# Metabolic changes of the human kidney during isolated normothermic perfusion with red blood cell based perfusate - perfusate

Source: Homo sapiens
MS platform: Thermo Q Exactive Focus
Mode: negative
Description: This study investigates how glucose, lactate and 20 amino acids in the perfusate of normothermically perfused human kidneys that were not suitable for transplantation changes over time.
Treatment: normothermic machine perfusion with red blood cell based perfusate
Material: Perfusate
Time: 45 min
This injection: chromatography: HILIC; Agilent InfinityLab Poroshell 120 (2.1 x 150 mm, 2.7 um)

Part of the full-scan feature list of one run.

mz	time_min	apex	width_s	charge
239.165	1.49	7.8e4	2	-
183.102	1.49	7.8e4	5	-
303.038	1.49	7.7e4	3	-
229.144	1.49	7.5e4	2	-
215.129	1.49	7.4e4	2	-
185.082	1.49	7.4e4	9	-
343.212	1.49	7.1e4	2	-
155.071	1.49	6.9e4	8	-
491.374	1.49	6.2e4	2	-
173.072	1.49	6.1e4	24	-
567.463	1.49	6.0e4	2	-
257.175	1.49	5.8e4	2	-
221.082	1.50	2.0e5	3	-
243.196	1.50	2.0e5	2	-
201.149	1.50	1.8e5	2	-
311.223	1.50	1.7e5	2	-
389.136	1.50	1.3e5	3	-
256.191	1.50	1.1e5	2	-
167.107	1.50	1.0e5	3	-
354.139	1.50	1.0e5	2	-
173.118	1.50	9.8e4	2	-
237.871	1.50	9.1e4	7	-
150.056	1.50	9.1e4	17	-
271.191	1.50	7.8e4	1	-
439.343	1.50	7.5e4	2	-
244.137	1.50	7.0e4	2	-
121.039	1.50	1.0e5	23	-
75.009	1.50	8.2e4	11	-
306.013	1.50	6.8e4	9	-
348.104	1.50	6.7e4	14	-
437.327	1.50	6.4e4	2	-
156.895	1.50	6.3e4	5	-
95.980	1.50	5.5e4	10	-
217.144	1.50	4.8e4	2	-
143.152	1.51	1.3e5	2	-
332.083	1.51	1.0e5	21	-
162.982	1.51	4.9e4	29	-
236.870	1.51	4.0e4	5	-
183.015	1.52	1.9e5	14	-
182.009	1.52	5.6e4	11	-
114.020	1.52	5.0e4	13	-
143.035	1.52	3.9e4	23	-
164.035	1.52	3.8e4	14	-
143.061	1.52	1.2e5	4	-
96.976	1.52	8.7e4	9	-
242.872	1.52	5.0e4	8	-
204.981	1.52	4.0e4	9	-
123.021	1.52	3.4e4	15	-
108.996	1.53	2.8e5	16	-
137.036	1.53	1.1e5	17	-
246.950	1.53	4.8e4	7	-
188.002	1.53	3.6e4	10	-
127.897	1.53	4.1e4	15	-
147.946	1.54	6.2e4	11	-
349.098	1.54	3.7e4	15	-
123.902	1.54	2.7e5	18	-
99.006	1.54	1.3e5	12	-
123.988	1.54	7.4e4	14	-
148.906	1.54	6.8e4	10	-
147.066	1.54	6.0e4	15	-
83.025	1.54	5.5e4	13	-
235.953	1.54	4.5e4	11	-
111.000	1.54	3.2e4	5	-
146.908	1.55	1.2e5	13	-
159.869	1.55	7.9e4	16	-
224.803	1.55	7.2e4	14	-
186.077	1.55	7.1e4	21	-
85.029	1.55	5.9e4	20	-
214.047	1.55	5.2e4	5	-
169.025	1.55	4.4e4	6	-
217.878	1.55	3.4e4	4	-
125.900	1.56	1.1e5	12	-
304.078	1.56	5.2e4	13	-
214.022	1.56	3.2e4	2	-
173.009	1.56	5.5e4	11	-
137.072	1.56	3.9e4	4	-
142.020	1.57	2.9e5	20	-
179.918	1.57	9.1e4	11	-
232.979	1.57	4.6e4	15	-
123.027	1.58	4.3e4	14	-
181.917	1.58	4.2e4	10	-
247.990	1.59	9.4e4	13	-
156.998	1.59	5.6e4	10	-
133.050	1.59	3.0e5	16	-
428.103	1.59	7.0e4	15	-
256.069	1.59	3.3e4	7	-
452.192	1.60	8.3e4	13	-
201.821	1.60	6.0e4	10	-
223.019	1.60	5.8e4	4	-
199.823	1.60	4.9e4	8	-
186.973	1.60	3.2e4	13	-
149.944	1.60	3.4e4	9	-
189.113	1.61	7.1e4	8	-
226.801	1.61	5.1e4	14	-
169.849	1.61	4.2e4	8	-
123.012	1.61	4.2e4	13	-
344.051	1.61	3.8e4	8	-
352.056	1.61	3.5e4	2	-
178.815	1.62	2.2e5	13	-
145.114	1.62	1.7e5	4	-
